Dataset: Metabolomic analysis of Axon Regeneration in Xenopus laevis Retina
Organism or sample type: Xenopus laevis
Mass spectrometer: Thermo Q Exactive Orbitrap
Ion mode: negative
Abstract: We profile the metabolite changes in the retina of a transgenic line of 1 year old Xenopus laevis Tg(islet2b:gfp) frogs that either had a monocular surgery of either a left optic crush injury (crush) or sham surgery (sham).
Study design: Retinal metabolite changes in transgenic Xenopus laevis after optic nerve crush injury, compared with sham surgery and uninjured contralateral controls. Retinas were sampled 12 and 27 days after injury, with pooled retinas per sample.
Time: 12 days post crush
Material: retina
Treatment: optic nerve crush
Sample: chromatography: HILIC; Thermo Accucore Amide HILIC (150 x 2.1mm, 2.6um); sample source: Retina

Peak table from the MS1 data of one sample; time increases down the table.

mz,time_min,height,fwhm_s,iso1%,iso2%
300.097,4.16,2.4e4,4,-,-
187.106,4.16,2.4e4,4,-,-
194.988,4.16,2.4e4,18,-,-
174.955,4.16,2.3e4,4,-,-
195.806,4.16,2.2e4,4,-,-
248.961,4.16,2.2e4,4,-,-
298.097,4.16,2.1e4,6,-,-
159.869,4.16,2.1e4,3,-,-
191.855,4.16,2.1e4,4,-,-
228.994,4.16,2.0e4,6,-,-
126.935,4.16,2.0e4,6,-,-
284.081,4.16,2.0e4,4,-,-
118.013,4.16,2.0e4,4,-,-
213.802,4.16,1.9e4,4,-,-
178.815,4.16,1.9e4,6,-,-
150.041,4.16,1.9e4,5,-,-
314.113,4.16,1.8e4,4,-,-
148.949,4.16,1.8e4,4,-,-
293.090,4.16,1.8e4,4,-,-
139.001,4.16,1.7e4,7,-,-
220.814,4.16,1.7e4,4,-,-
218.817,4.16,1.7e4,4,-,-
171.870,4.16,1.5e4,4,-,-
316.948,4.16,1.5e4,5,-,-
270.065,4.16,1.4e4,4,-,-
321.103,4.16,1.4e4,4,-,-
418.081,4.16,1.4e4,5,-,-
128.932,4.16,1.4e4,5,-,-
211.805,4.16,1.4e4,5,-,-
182.896,4.16,1.4e4,5,-,-
173.094,4.16,1.3e4,3,-,-
199.799,4.16,1.3e4,20,-,-
126.880,4.16,1.3e4,4,-,-
110.999,4.16,1.3e4,4,-,-
352.073,4.16,1.3e4,4,-,-
224.803,4.16,1.2e4,4,-,-
185.865,4.16,1.2e4,6,-,-
182.988,4.16,1.2e4,5,-,-
318.087,4.16,1.2e4,4,-,-
264.136,4.16,1.2e4,4,-,-
153.991,4.16,1.1e4,5,-,-
164.004,4.16,1.1e4,6,-,-
135.075,4.16,1.1e4,4,-,-
181.899,4.16,1.1e4,4,-,-
130.956,4.16,1.1e4,4,-,-
258.819,4.16,1.1e4,4,-,-
145.941,4.16,1.1e4,4,-,-
219.090,4.16,1.0e4,4,-,-
309.959,4.16,1.0e4,5,-,-
277.131,4.16,1.0e4,4,-,-
261.813,4.16,1.0e4,4,-,-
257.047,4.16,9.9e3,4,-,-
231.071,4.16,9.9e3,4,-,-
107.985,4.16,9.9e3,4,-,-
300.031,4.16,9.6e3,6,-,-
287.078,4.16,9.5e3,5,-,-
128.877,4.16,9.5e3,5,-,-
114.016,4.16,9.1e3,6,-,-
87.716,4.16,9.0e3,6,-,-
118.004,4.16,8.8e3,10,-,-
164.899,4.16,8.8e3,4,-,-
249.099,4.16,8.5e3,4,-,-
249.942,4.16,8.3e3,6,-,-
172.993,4.16,8.0e3,4,-,-
222.830,4.16,8.0e3,4,-,-
203.947,4.16,7.9e3,4,-,-
196.047,4.16,7.6e3,5,-,-
89.023,4.16,7.5e3,7,-,-
302.028,4.16,7.4e3,5,-,-
240.855,4.16,7.4e3,5,-,-
141.867,4.16,7.3e3,3,-,-
293.176,4.16,7.3e3,6,-,-
159.878,4.16,7.2e3,4,-,-
121.003,4.16,7.1e3,5,-,-
135.912,4.16,7.0e3,5,-,-
150.946,4.16,6.9e3,6,-,-
129.055,4.16,6.9e3,6,-,-
297.869,4.16,6.8e3,4,-,-
88.003,4.16,6.7e3,8,-,-
311.169,4.16,6.7e3,4,-,-
174.864,4.16,6.6e3,20,-,-
263.115,4.16,6.6e3,13,-,-
272.062,4.16,6.5e3,5,-,-
226.966,4.16,6.4e3,5,-,-
287.152,4.16,6.4e3,4,-,-
210.824,4.16,6.2e3,3,-,-
298.943,4.16,6.2e3,6,-,-
215.800,4.16,6.1e3,6,-,-
225.897,4.16,6.1e3,13,-,-
115.003,4.16,6.1e3,4,-,-
138.005,4.16,6.0e3,5,-,-
299.866,4.16,6.0e3,4,-,-
181.838,4.16,5.9e3,6,-,-
309.102,4.16,5.8e3,8,-,-
117.020,4.16,5.6e3,6,-,-
419.221,4.16,5.6e3,3,-,-
119.993,4.16,5.6e3,5,-,-
118.930,4.16,5.3e3,10,-,-
789.442,4.16,5.3e3,3,-,-
335.999,4.16,5.3e3,10,-,-
